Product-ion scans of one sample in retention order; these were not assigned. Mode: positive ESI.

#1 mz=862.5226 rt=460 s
189.9676 = 6; 252.1234 = 7; 269.8962 = 6; 270.9293 = 7; 287.1244 = 7; 288.1764 = 6; 307.1810 = 6; 399.2350 = 6; 430.7888 = 6; 504.2017 = 7; 583.2629 = 7; 601.3346 = 6; 760.5765 = 9; 761.5712 = 16; 762.5686 = 10; 765.5336 = 100; 766.5339 = 51; 767.5493 = 18; 767.6097 = 8; 768.4913 = 7; 788.5501 = 6; 860.5463 = 6

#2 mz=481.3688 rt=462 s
129.9863 = 9; 143.1112 = 8; 198.0533 = 8; 229.0296 = 7; 313.1754 = 8; 328.1918 = 7; 347.9518 = 7; 362.1796 = 8; 380.0532 = 8; 391.8289 = 8; 397.3165 = 7; 435.0795 = 6; 441.2251 = 7; 453.3007 = 7; 457.1269 = 8; 479.1630 = 7; 479.2306 = 19; 479.3454 = 12; 481.3644 = 100

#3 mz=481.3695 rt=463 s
97.9705 = 8; 135.1226 = 8; 183.1114 = 7; 187.0114 = 7; 209.0266 = 8; 227.9447 = 7; 228.9123 = 8; 254.2492 = 7; 283.1794 = 9; 297.0696 = 7; 305.2569 = 8; 325.2486 = 7; 325.2916 = 8; 333.0105 = 7; 355.2623 = 10; 380.0571 = 8; 397.3111 = 7; 421.0862 = 7; 463.2642 = 8; 467.2911 = 8; 479.3583 = 9; 481.3629 = 100

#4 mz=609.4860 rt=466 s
99.0636 = 3; 105.0686 = 3; 111.1183 = 3; 209.0808 = 3; 249.1139 = 3; 270.1831 = 3; 274.2078 = 3; 277.2116 = 3; 279.1817 = 3; 327.2270 = 100; 328.2288 = 22; 339.1916 = 3; 343.2191 = 3; 361.2752 = 3; 362.2395 = 3; 467.2860 = 3; 500.3596 = 3; 595.5542 = 12; 596.6085 = 3; 606.4468 = 3; 607.4054 = 3; 607.4614 = 5

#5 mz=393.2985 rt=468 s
135.0809 = 5; 242.8498 = 6; 277.1857 = 7; 283.2393 = 10; 296.1106 = 6; 310.8607 = 6; 328.2275 = 7; 335.3253 = 5; 349.2321 = 5; 349.2729 = 5; 353.2941 = 4; 373.2196 = 6; 391.2719 = 4; 393.2961 = 100

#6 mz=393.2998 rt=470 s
95.0176 = 7; 108.0858 = 7; 133.1025 = 6; 145.0177 = 6; 149.0217 = 6; 153.1320 = 7; 195.1206 = 6; 225.0958 = 7; 233.1457 = 8; 251.0540 = 6; 251.1390 = 6; 327.2270 = 19; 345.2348 = 9; 347.2664 = 5; 352.2555 = 7; 353.2878 = 8; 391.3046 = 5; 393.2969 = 100

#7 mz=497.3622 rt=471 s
148.1179 = 6; 217.1220 = 6; 233.1611 = 6; 287.2069 = 10; 340.3245 = 6; 343.2613 = 6; 355.2310 = 14; 355.2636 = 18; 379.2637 = 8; 380.2643 = 8; 381.2737 = 47; 382.2791 = 14; 383.2799 = 10; 395.2928 = 15; 396.2948 = 7; 401.2286 = 6; 407.2924 = 8; 439.3138 = 22; 454.2662 = 6; 479.3419 = 9; 495.3613 = 19; 497.3592 = 100

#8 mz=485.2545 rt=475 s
117.0706 = 6; 142.9383 = 11; 203.1444 = 7; 207.1338 = 7; 299.2359 = 6; 317.2524 = 7; 349.8942 = 6; 357.3566 = 8; 361.2806 = 5; 399.3183 = 7; 436.1866 = 6; 439.3397 = 6; 448.1598 = 6; 451.3598 = 6; 465.1492 = 6; 471.3572 = 6; 482.3719 = 16; 483.3328 = 6; 483.3761 = 5; 485.2515 = 100

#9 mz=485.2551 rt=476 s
121.0600 = 5; 141.1132 = 6; 142.9363 = 8; 143.1041 = 5; 144.9293 = 5; 147.0673 = 5; 149.1384 = 6; 179.1061 = 5; 223.1317 = 5; 228.1588 = 6; 273.2478 = 5; 291.1269 = 6; 309.2472 = 5; 346.9253 = 5; 353.2454 = 5; 388.1148 = 5; 425.2195 = 5; 450.3805 = 5; 466.1058 = 5; 482.3725 = 8; 483.3795 = 6; 485.2508 = 100

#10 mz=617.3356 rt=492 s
119.0449 = 8; 130.0928 = 9; 131.0037 = 15; 195.0568 = 8; 254.1476 = 8; 265.1022 = 8; 272.2527 = 9; 283.1184 = 9; 287.1463 = 10; 303.8203 = 9; 312.1838 = 8; 330.2492 = 9; 375.2428 = 10; 425.3134 = 9; 449.3126 = 12; 453.3421 = 8; 497.3864 = 19; 498.3822 = 20; 510.1831 = 9; 606.5325 = 11; 615.4738 = 13; 617.3282 = 100

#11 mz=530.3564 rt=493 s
109.0700 = 9; 123.0420 = 26; 142.1140 = 10; 149.0504 = 9; 178.0884 = 9; 182.0904 = 11; 201.1233 = 9; 223.1406 = 9; 227.0891 = 13; 241.1029 = 13; 297.2181 = 100; 298.2223 = 18; 311.2343 = 36; 339.2322 = 21; 340.2394 = 12; 353.2458 = 9; 355.2635 = 23; 397.2698 = 30; 398.2731 = 20; 413.3000 = 9; 455.3161 = 31; 530.3531 = 63

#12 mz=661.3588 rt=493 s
120.0014 = 9; 132.9841 = 6; 142.9413 = 6; 145.1136 = 8; 151.0382 = 7; 210.1102 = 7; 212.9889 = 6; 239.0871 = 10; 277.2157 = 7; 283.1225 = 8; 287.1500 = 6; 295.6936 = 7; 428.7525 = 7; 467.3040 = 6; 469.3908 = 7; 475.3235 = 7; 541.4067 = 22; 542.4042 = 10; 543.4232 = 11; 582.4049 = 7; 635.4299 = 6; 661.3574 = 100

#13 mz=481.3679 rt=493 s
113.9743 = 8; 141.1132 = 16; 147.1131 = 8; 151.1115 = 9; 177.1160 = 8; 207.1051 = 8; 231.1588 = 7; 239.1590 = 6; 241.1088 = 7; 262.9662 = 7; 285.2823 = 7; 329.2191 = 8; 359.2268 = 9; 395.3195 = 8; 415.4491 = 8; 443.2613 = 8; 448.3153 = 8; 463.3530 = 10; 478.3612 = 12; 479.2119 = 6; 479.3592 = 10; 481.3638 = 100

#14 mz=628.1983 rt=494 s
207.0343 = 15; 223.0652 = 38; 225.0438 = 34; 227.0401 = 13; 266.9980 = 29; 281.0502 = 12; 283.0280 = 13; 284.0274 = 11; 285.0061 = 20; 297.0843 = 25; 299.0607 = 54; 300.0664 = 13; 355.0693 = 25; 356.0737 = 17; 371.0997 = 100; 372.1045 = 17; 373.1004 = 29; 429.0910 = 12; 445.1223 = 22; 447.1204 = 13; 604.3409 = 11; 626.4875 = 11

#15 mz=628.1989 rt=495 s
141.1115 = 17; 191.0057 = 11; 207.0347 = 14; 223.0637 = 44; 224.0700 = 15; 225.0450 = 29; 226.0409 = 11; 281.0544 = 11; 283.0292 = 11; 285.0108 = 10; 286.0153 = 11; 297.0830 = 27; 298.0793 = 13; 299.0597 = 19; 355.0717 = 53; 356.0710 = 12; 361.0301 = 11; 371.1016 = 100; 372.1035 = 45; 373.0998 = 37; 429.0901 = 13; 445.1174 = 36

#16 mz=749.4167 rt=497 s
125.0363 = 8; 125.0585 = 8; 198.0758 = 9; 227.1950 = 8; 265.0924 = 9; 306.1295 = 9; 332.2528 = 9; 369.7828 = 8; 474.3880 = 11; 572.5521 = 8; 577.6729 = 11; 629.4643 = 20; 630.4628 = 18; 631.4628 = 6; 645.4704 = 5; 749.4099 = 100

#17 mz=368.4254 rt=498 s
96.0885 = 9; 112.9725 = 8; 140.9892 = 8; 146.1116 = 6; 150.9844 = 7; 158.9657 = 8; 158.9933 = 12; 184.8939 = 6; 185.8901 = 7; 189.1626 = 7; 214.8614 = 7; 223.0781 = 6; 253.0711 = 6; 282.8280 = 6; 303.1405 = 8; 349.2767 = 13; 349.3288 = 7; 353.1330 = 6; 355.6819 = 8; 366.1407 = 14; 366.3077 = 8; 368.4234 = 100

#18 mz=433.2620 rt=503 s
129.9908 = 8; 132.9796 = 9; 149.0510 = 9; 162.9105 = 7; 169.0991 = 8; 222.0401 = 10; 235.1264 = 8; 237.1643 = 8; 287.2691 = 8; 330.1541 = 11; 353.3012 = 100; 354.3030 = 25; 355.3170 = 8; 365.1351 = 7; 393.2312 = 12; 394.1306 = 9; 419.3851 = 7

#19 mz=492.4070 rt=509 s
99.0796 = 10; 109.0978 = 21; 116.0546 = 10; 119.0818 = 16; 123.0783 = 25; 125.0965 = 12; 127.0778 = 10; 127.1104 = 54; 127.1369 = 10; 128.1184 = 10; 133.1018 = 29; 149.1019 = 10; 169.1217 = 10; 170.1273 = 12; 173.1353 = 15; 191.1439 = 34; 203.1783 = 10; 209.1540 = 100; 210.1578 = 23; 227.1635 = 52; 405.8442 = 10; 492.4011 = 19

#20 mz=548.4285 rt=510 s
117.0882 = 9; 145.0633 = 9; 173.1517 = 13; 193.0876 = 9; 234.1731 = 10; 251.1928 = 10; 279.2286 = 10; 298.7427 = 13; 299.7277 = 10; 330.2296 = 9; 330.7467 = 11; 386.7997 = 9; 505.3314 = 10; 537.8290 = 9; 539.5132 = 9; 539.9133 = 100; 540.4141 = 31; 541.1122 = 11; 542.3755 = 14; 542.8940 = 9; 545.7980 = 10; 548.4236 = 30

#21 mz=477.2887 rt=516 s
121.0997 = 6; 151.1019 = 6; 193.1237 = 6; 235.0596 = 6; 262.9840 = 6; 263.1839 = 6; 277.1348 = 4; 278.1502 = 12; 279.1558 = 7; 287.1581 = 5; 347.1848 = 7; 361.2799 = 5; 364.9586 = 6; 375.3473 = 6; 376.3456 = 5; 397.3273 = 100; 398.3322 = 21; 399.3331 = 6; 433.1567 = 6; 459.3037 = 4; 474.3665 = 6; 477.2822 = 14

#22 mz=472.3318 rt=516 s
91.0541 = 6; 108.0715 = 5; 116.0558 = 6; 133.0818 = 6; 151.0983 = 24; 159.1139 = 6; 172.1115 = 6; 185.0753 = 7; 189.0909 = 9; 208.1796 = 6; 226.0338 = 6; 268.8651 = 5; 278.1462 = 5; 315.1808 = 6; 358.1840 = 5; 365.0688 = 5; 375.3466 = 100; 376.3474 = 19; 377.3645 = 6; 383.2929 = 5; 392.3749 = 7; 414.7891 = 5

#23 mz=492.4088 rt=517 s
97.0635 = 9; 99.0828 = 12; 108.0881 = 8; 109.0659 = 12; 109.1033 = 9; 123.0832 = 9; 127.1146 = 9; 133.1084 = 10; 143.1041 = 8; 149.1337 = 10; 151.1117 = 19; 173.1246 = 9; 191.1399 = 15; 209.1556 = 100; 210.1557 = 16; 227.1653 = 20; 397.3286 = 28; 416.3089 = 8; 457.3710 = 10; 469.8392 = 9; 477.2917 = 22; 479.3984 = 12

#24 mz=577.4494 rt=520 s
115.1126 = 6; 149.1360 = 5; 173.1538 = 11; 174.1466 = 5; 179.0635 = 5; 233.1794 = 6; 251.1886 = 6; 273.0244 = 5; 285.8488 = 5; 298.7327 = 9; 300.2478 = 5; 301.7172 = 5; 452.8014 = 5; 541.7324 = 7; 568.9358 = 41; 569.4347 = 20; 569.9407 = 14; 570.4354 = 6; 571.4141 = 8; 571.9070 = 9; 572.4208 = 5; 577.4467 = 100

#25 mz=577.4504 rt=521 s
115.1150 = 13; 117.0923 = 5; 173.1529 = 21; 175.1315 = 6; 233.1729 = 8; 251.1877 = 10; 272.1987 = 5; 298.7351 = 11; 330.7433 = 5; 386.7843 = 6; 416.3250 = 5; 429.2797 = 6; 487.3159 = 8; 545.8587 = 5; 568.9352 = 59; 569.4358 = 27; 569.9378 = 12; 571.9113 = 14; 572.4023 = 6; 574.6614 = 5; 575.4154 = 5; 577.4480 = 100

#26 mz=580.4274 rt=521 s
118.0946 = 9; 173.1556 = 25; 231.1957 = 22; 233.1725 = 12; 270.7198 = 9; 272.7058 = 19; 283.2397 = 9; 307.2401 = 9; 330.1505 = 9; 332.2093 = 11; 357.2888 = 9; 568.9323 = 25; 569.4369 = 37; 569.9398 = 14; 570.4474 = 14; 571.4207 = 30; 571.9081 = 14; 577.3860 = 9; 577.4442 = 87; 577.9504 = 66; 578.4526 = 63; 580.4223 = 100

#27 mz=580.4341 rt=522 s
115.1143 = 26; 141.1179 = 11; 173.1556 = 21; 174.1541 = 11; 175.1307 = 10; 214.1611 = 10; 231.1921 = 10; 233.1720 = 9; 269.7176 = 14; 272.1971 = 11; 289.2408 = 10; 347.2729 = 10; 405.3144 = 10; 568.9357 = 52; 569.2409 = 9; 569.4338 = 57; 569.9446 = 26; 571.4050 = 35; 571.9157 = 23; 577.4431 = 100; 577.9481 = 92; 578.4542 = 81

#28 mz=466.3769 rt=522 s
95.0836 = 20; 127.1527 = 27; 161.9957 = 18; 177.1081 = 21; 184.8832 = 18; 208.1680 = 18; 352.8233 = 18; 381.3217 = 18; 384.1962 = 18; 421.3581 = 23; 433.3012 = 19; 436.4190 = 18; 439.8523 = 19; 449.3474 = 22; 463.3740 = 19; 464.3627 = 12; 466.3699 = 100

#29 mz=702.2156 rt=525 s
223.0618 = 24; 224.0662 = 20; 225.0428 = 30; 226.0428 = 15; 266.9991 = 13; 268.9835 = 13; 281.0489 = 15; 285.0075 = 31; 287.0070 = 13; 297.0821 = 37; 299.0635 = 34; 355.0691 = 36; 356.0672 = 13; 371.1011 = 100; 372.1034 = 61; 373.0986 = 22; 429.0911 = 38; 430.0860 = 16; 431.0862 = 16; 445.1220 = 72; 446.1239 = 22; 447.1164 = 13

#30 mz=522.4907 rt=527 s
123.0808 = 7; 129.0563 = 9; 159.0961 = 7; 225.2153 = 7; 277.9145 = 8; 281.2699 = 9; 284.2576 = 7; 294.2801 = 8; 322.1721 = 8; 323.7263 = 7; 395.4815 = 7; 440.7072 = 7; 441.3549 = 100; 442.3583 = 28; 443.3603 = 15; 448.2773 = 7; 463.3539 = 7; 504.4832 = 5

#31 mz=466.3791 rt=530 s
171.1450 = 9; 239.1488 = 11; 239.2292 = 9; 271.2695 = 11; 287.7746 = 9; 359.1701 = 9; 359.7393 = 11; 371.1103 = 9; 405.1635 = 10; 413.3928 = 9; 466.3745 = 100

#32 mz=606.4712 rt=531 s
129.9886 = 8; 151.1091 = 8; 157.1287 = 8; 173.1499 = 8; 241.1983 = 7; 269.7361 = 7; 298.7373 = 17; 301.1994 = 7; 327.7594 = 7; 365.1344 = 8; 451.0727 = 7; 480.3867 = 7; 525.4532 = 8; 529.4094 = 8; 597.9516 = 24; 598.3178 = 7; 598.4625 = 18; 598.9643 = 12; 599.4749 = 7; 600.4327 = 7; 603.4540 = 8; 606.4694 = 100

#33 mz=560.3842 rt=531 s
107.9641 = 8; 124.9873 = 9; 133.0850 = 14; 141.1131 = 15; 189.0997 = 9; 238.2339 = 8; 239.1493 = 12; 240.1526 = 14; 261.1138 = 8; 261.1844 = 8; 279.2319 = 8; 362.7510 = 9; 365.1942 = 12; 442.3072 = 8; 463.3989 = 100; 464.4030 = 38; 465.3927 = 13; 480.3386 = 8; 480.4246 = 57; 481.4331 = 15; 482.2097 = 9; 485.3845 = 14

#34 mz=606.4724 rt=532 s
99.0795 = 5; 115.1105 = 18; 117.0916 = 11; 161.1364 = 6; 173.1531 = 11; 227.2158 = 5; 232.9334 = 5; 243.2125 = 5; 269.7131 = 5; 270.2194 = 5; 298.7391 = 11; 356.7740 = 5; 513.3585 = 5; 524.4364 = 7; 525.4493 = 5; 529.3991 = 21; 591.6131 = 5; 597.9594 = 24; 598.4573 = 28; 598.9503 = 10; 601.4169 = 5; 606.4664 = 100

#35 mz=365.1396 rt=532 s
199.0281 = 81; 230.9350 = 77; 243.1050 = 73; 303.1519 = 85; 309.0827 = 73; 321.1737 = 100; 326.2352 = 96

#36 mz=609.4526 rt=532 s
115.0779 = 12; 115.1122 = 15; 173.1564 = 28; 233.1750 = 12; 243.1733 = 13; 356.7982 = 12; 427.2961 = 15; 485.3804 = 25; 529.4066 = 37; 530.4077 = 14; 555.9893 = 14; 597.9588 = 33; 598.4654 = 34; 598.9432 = 13; 600.4433 = 14; 600.9379 = 20; 601.4540 = 13; 606.4651 = 92; 606.9701 = 91; 607.4000 = 15; 607.4730 = 63; 609.4440 = 100

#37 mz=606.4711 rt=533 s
115.1096 = 4; 145.1327 = 3; 173.1558 = 12; 231.1946 = 6; 269.7166 = 5; 270.2226 = 6; 270.7228 = 3; 298.7363 = 4; 301.2233 = 5; 348.7641 = 3; 524.4485 = 10; 525.4601 = 8; 529.4072 = 12; 579.6473 = 3; 597.9544 = 20; 598.4586 = 24; 598.9601 = 12; 599.4540 = 7; 600.4367 = 4; 601.4362 = 6; 604.4271 = 3; 606.4662 = 100

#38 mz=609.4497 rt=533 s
115.1125 = 6; 173.1540 = 12; 174.1584 = 9; 185.1453 = 6; 222.0933 = 7; 233.1710 = 10; 241.1987 = 6; 301.2148 = 6; 347.2751 = 8; 415.7973 = 6; 485.3842 = 7; 529.4037 = 43; 530.4123 = 7; 597.9516 = 20; 598.4570 = 17; 598.9661 = 15; 600.4350 = 14; 600.9318 = 9; 606.4686 = 39; 606.9675 = 38; 607.4727 = 42; 609.4474 = 100

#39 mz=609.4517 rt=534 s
115.1120 = 17; 117.0923 = 7; 118.0924 = 6; 173.1518 = 21; 231.1989 = 8; 269.7182 = 9; 272.1953 = 8; 330.2442 = 8; 529.4092 = 55; 530.4189 = 27; 531.4020 = 6; 597.9513 = 26; 598.4453 = 16; 598.9638 = 13; 600.4217 = 7; 600.9337 = 17; 601.4289 = 8; 606.4684 = 87; 606.9672 = 76; 607.3342 = 8; 607.4698 = 53; 609.4450 = 100

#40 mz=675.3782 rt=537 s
130.1655 = 7; 147.0457 = 6; 174.0129 = 8; 177.0923 = 7; 184.9157 = 6; 187.0930 = 7; 195.0598 = 7; 241.1120 = 7; 242.1102 = 8; 281.2090 = 7; 282.9655 = 6; 311.3170 = 8; 337.0938 = 6; 406.0849 = 7; 555.4312 = 23; 556.4141 = 7; 591.3815 = 7; 595.4764 = 8; 625.9238 = 7; 672.5007 = 17; 673.5533 = 6; 675.3708 = 100

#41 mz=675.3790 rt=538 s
109.0991 = 8; 121.1016 = 8; 142.9410 = 12; 173.0151 = 8; 237.0695 = 8; 241.1151 = 10; 283.1165 = 9; 301.2167 = 10; 309.1271 = 11; 335.8830 = 8; 337.1048 = 8; 367.9232 = 8; 371.2523 = 8; 469.3092 = 9; 486.8754 = 9; 523.3580 = 8; 555.4218 = 27; 556.4353 = 13; 595.4207 = 10; 596.5071 = 10; 672.4952 = 8; 675.3690 = 100

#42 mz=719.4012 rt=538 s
117.0921 = 8; 153.0313 = 11; 176.0382 = 8; 177.0870 = 9; 206.0279 = 7; 206.1193 = 10; 209.1589 = 8; 235.0991 = 9; 237.2195 = 7; 283.2565 = 7; 301.2098 = 9; 309.2892 = 8; 317.2383 = 7; 321.9904 = 9; 361.9414 = 8; 510.8889 = 8; 511.3951 = 9; 599.4549 = 51; 600.4467 = 19; 615.4583 = 9; 675.2571 = 8; 719.3992 = 100

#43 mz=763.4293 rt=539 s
103.0731 = 8; 129.0858 = 8; 131.0812 = 8; 137.1315 = 8; 161.1366 = 11; 173.1119 = 8; 224.0653 = 7; 283.1129 = 9; 303.1799 = 7; 511.3923 = 8; 523.4763 = 9; 643.4741 = 28; 644.4794 = 15; 662.4795 = 10; 662.5308 = 13; 663.4999 = 7; 689.9205 = 16; 712.8240 = 7; 726.2526 = 8; 760.5506 = 12; 761.5591 = 8; 763.4222 = 100

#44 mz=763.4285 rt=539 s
141.1251 = 5; 197.1172 = 5; 209.1505 = 5; 231.1771 = 7; 265.0936 = 5; 299.0710 = 7; 309.1233 = 10; 315.1560 = 6; 356.1850 = 6; 369.7943 = 7; 371.0937 = 6; 419.2673 = 5; 505.0906 = 5; 552.2973 = 5; 582.3846 = 7; 643.4714 = 28; 644.4777 = 9; 663.4944 = 8; 665.4941 = 7; 675.4639 = 6; 761.5338 = 7; 763.4246 = 100

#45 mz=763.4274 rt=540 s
125.9361 = 5; 143.9354 = 5; 151.0359 = 4; 187.1448 = 5; 239.0766 = 7; 287.1548 = 5; 293.3056 = 5; 337.1414 = 5; 389.0949 = 4; 393.2552 = 5; 555.4229 = 4; 567.4496 = 5; 577.4892 = 4; 599.4617 = 6; 643.4791 = 21; 643.7670 = 5; 644.4948 = 23; 645.4870 = 8; 663.5003 = 8; 759.5524 = 5; 761.5805 = 9; 763.4252 = 100

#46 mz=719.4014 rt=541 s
105.0363 = 8; 115.0765 = 9; 117.0900 = 10; 159.1365 = 10; 184.8939 = 8; 209.2309 = 9; 239.0831 = 8; 260.9278 = 8; 266.8737 = 8; 287.1480 = 8; 287.2659 = 8; 313.7529 = 12; 331.2596 = 8; 487.3275 = 8; 580.4335 = 8; 599.4515 = 31; 600.4609 = 27; 619.4610 = 13; 639.4343 = 14; 692.5291 = 8; 717.5723 = 9; 719.3947 = 100

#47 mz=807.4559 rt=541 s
129.0700 = 5; 133.0851 = 6; 165.0952 = 5; 241.1646 = 7; 249.1993 = 6; 254.2430 = 6; 308.2448 = 5; 327.7744 = 5; 332.0536 = 5; 341.1690 = 5; 463.3330 = 6; 599.0163 = 5; 600.4402 = 8; 612.8466 = 6; 643.4796 = 6; 687.4999 = 31; 688.5115 = 15; 706.5134 = 10; 708.5345 = 5; 721.3853 = 5; 805.6703 = 6; 807.4488 = 100

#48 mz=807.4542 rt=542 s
173.1642 = 5; 228.9756 = 6; 239.0788 = 7; 269.7166 = 6; 309.2997 = 6; 317.1250 = 7; 340.1964 = 6; 484.3343 = 7; 507.3763 = 6; 550.4951 = 7; 630.6331 = 6; 634.8440 = 6; 687.5041 = 30; 688.5044 = 7; 689.5209 = 7; 703.4754 = 6; 706.5220 = 11; 707.5170 = 7; 719.4172 = 10; 759.3036 = 7; 805.6278 = 6; 807.4506 = 100

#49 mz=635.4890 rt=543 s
115.1142 = 13; 117.1180 = 7; 133.0997 = 6; 149.1263 = 6; 173.1541 = 12; 241.1954 = 7; 243.1725 = 7; 255.2310 = 10; 331.2136 = 7; 345.0135 = 8; 365.1523 = 7; 369.3471 = 7; 423.7982 = 7; 469.3308 = 8; 546.6721 = 7; 579.4998 = 7; 626.9811 = 14; 627.4725 = 11; 627.9726 = 10; 629.4465 = 9; 632.7419 = 7; 635.4918 = 100

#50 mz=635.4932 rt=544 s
115.1129 = 3; 116.1160 = 3; 173.1524 = 18; 217.0880 = 3; 231.1880 = 6; 233.1756 = 4; 298.7409 = 5; 308.2411 = 3; 327.7777 = 3; 330.7469 = 3; 367.2866 = 3; 470.7574 = 3; 486.3315 = 3; 626.9811 = 11; 627.4740 = 13; 627.9727 = 5; 628.4808 = 4; 629.4625 = 9; 629.9415 = 4; 633.5031 = 4; 633.5734 = 4; 635.4879 = 100

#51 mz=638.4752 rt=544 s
115.1134 = 18; 116.1153 = 10; 173.1517 = 18; 175.1293 = 13; 231.1962 = 17; 233.1817 = 10; 269.7166 = 10; 328.2531 = 10; 351.2566 = 14; 371.0876 = 12; 465.3464 = 9; 621.4282 = 9; 626.9747 = 18; 627.4614 = 29; 627.4974 = 15; 627.9806 = 18; 628.4835 = 9; 629.9607 = 31; 635.4882 = 93; 635.6658 = 9; 635.9904 = 100; 636.4928 = 70

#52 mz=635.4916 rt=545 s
115.1093 = 5; 117.0879 = 7; 141.1122 = 3; 159.1314 = 4; 173.1550 = 8; 175.1325 = 5; 231.1961 = 5; 241.1862 = 4; 249.2055 = 3; 269.7188 = 6; 289.2372 = 5; 301.2272 = 4; 309.2144 = 3; 327.7692 = 4; 356.7819 = 10; 385.7997 = 5; 626.9725 = 13; 627.4767 = 10; 627.9749 = 9; 629.4429 = 7; 633.4672 = 5; 635.4894 = 100

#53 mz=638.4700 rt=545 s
101.0985 = 8; 115.1116 = 10; 118.0947 = 10; 173.1527 = 28; 231.1992 = 9; 233.1735 = 10; 243.1756 = 7; 244.1780 = 7; 291.2220 = 8; 298.7478 = 17; 330.2338 = 7; 450.2542 = 7; 581.4733 = 7; 626.9773 = 20; 627.4871 = 8; 627.9741 = 11; 629.4610 = 18; 635.2851 = 7; 635.4895 = 94; 635.9893 = 100; 636.4902 = 40; 638.4639 = 100

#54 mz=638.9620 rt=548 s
115.1106 = 18; 173.1549 = 41; 215.9677 = 11; 244.1719 = 15; 278.2896 = 12; 292.2001 = 12; 299.2464 = 13; 353.2980 = 12; 369.2861 = 14; 375.2049 = 13; 540.3917 = 12; 626.9662 = 30; 627.4883 = 22; 630.4487 = 14; 630.4886 = 12; 635.4880 = 25; 635.9913 = 100; 636.0773 = 12; 636.4974 = 64; 636.9834 = 37; 637.4067 = 12; 638.9653 = 55

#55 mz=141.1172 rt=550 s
98.0730 = 13; 99.0698 = 5; 112.0871 = 39; 116.9782 = 6; 139.1223 = 5; 141.1137 = 100

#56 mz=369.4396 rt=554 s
105.0731 = 70; 170.9968 = 100; 225.0394 = 83; 262.9451 = 96; 285.9597 = 96; 309.1318 = 83; 324.3239 = 61; 367.1811 = 61; 367.3398 = 87

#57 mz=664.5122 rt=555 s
117.0944 = 7; 143.1066 = 8; 173.1568 = 11; 174.1494 = 7; 209.0756 = 7; 227.2012 = 11; 233.1732 = 8; 309.8842 = 7; 315.1985 = 8; 315.2726 = 7; 331.8436 = 7; 342.2349 = 7; 399.2034 = 8; 421.2891 = 8; 643.5856 = 7; 655.9977 = 13; 656.5035 = 11; 656.9918 = 7; 662.4589 = 9; 662.5005 = 13; 662.6029 = 10; 664.5080 = 100

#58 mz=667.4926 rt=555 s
115.0765 = 11; 116.1149 = 12; 117.0909 = 15; 270.2133 = 11; 278.2166 = 12; 294.2905 = 11; 298.7415 = 11; 308.1611 = 11; 367.2716 = 12; 483.3550 = 11; 545.3483 = 11; 614.4720 = 11; 624.7210 = 12; 656.5021 = 16; 658.5050 = 12; 664.3236 = 11; 664.5108 = 65; 665.0136 = 100; 665.0771 = 12; 665.4350 = 11; 665.5161 = 50; 667.4872 = 68

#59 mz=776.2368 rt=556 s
207.0319 = 13; 223.0643 = 35; 225.0410 = 47; 226.0492 = 16; 281.0508 = 14; 285.0106 = 39; 286.0131 = 19; 297.0836 = 23; 299.0634 = 48; 300.0647 = 15; 355.0712 = 43; 371.1004 = 100; 372.1026 = 38; 373.1009 = 24; 429.0881 = 30; 445.1161 = 44; 446.1182 = 20; 447.1236 = 18; 503.1116 = 23; 504.1057 = 22; 519.1465 = 14; 776.2324 = 15

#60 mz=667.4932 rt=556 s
115.1096 = 11; 117.0904 = 11; 173.1548 = 10; 175.1363 = 8; 190.9087 = 8; 231.1966 = 7; 269.7200 = 10; 279.1691 = 7; 298.7376 = 8; 311.2225 = 7; 327.7674 = 7; 577.4820 = 7; 656.0026 = 8; 656.4998 = 10; 657.5049 = 11; 658.4736 = 7; 664.5101 = 61; 664.9283 = 8; 665.0095 = 54; 665.4145 = 9; 665.5139 = 29; 667.4869 = 100

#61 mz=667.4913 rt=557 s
115.0722 = 7; 115.1119 = 8; 117.0905 = 12; 118.1033 = 7; 173.1517 = 15; 176.1416 = 7; 184.8914 = 7; 232.1848 = 6; 243.1745 = 9; 313.2037 = 8; 562.4144 = 7; 583.8873 = 6; 656.0088 = 17; 656.4935 = 11; 657.0090 = 11; 658.9749 = 6; 664.5114 = 100; 664.6742 = 7; 665.0096 = 91; 665.4507 = 8; 665.5131 = 34; 667.4858 = 56

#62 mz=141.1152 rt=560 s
98.0729 = 6; 112.0870 = 54; 113.0865 = 6; 117.9607 = 6; 121.9585 = 7; 124.0466 = 7; 126.9711 = 6; 141.1133 = 100

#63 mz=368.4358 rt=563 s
107.0838 = 33; 133.0874 = 33; 158.9634 = 31; 162.9081 = 26; 200.8613 = 26; 282.8197 = 24; 324.3163 = 32; 325.3393 = 22; 327.1735 = 29; 344.1684 = 28; 365.1371 = 29; 366.1378 = 100

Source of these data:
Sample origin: Homo sapiens
Instrument: maXis
Preparation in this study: Skin swab extracts analysed by LC-MS/MS on a Bruker maXis qTOF; reference samples (standards, microbial cultures) run in the same way.
Study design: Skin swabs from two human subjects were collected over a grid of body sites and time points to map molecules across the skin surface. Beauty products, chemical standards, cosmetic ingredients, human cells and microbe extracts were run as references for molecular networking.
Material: skin swab
Study: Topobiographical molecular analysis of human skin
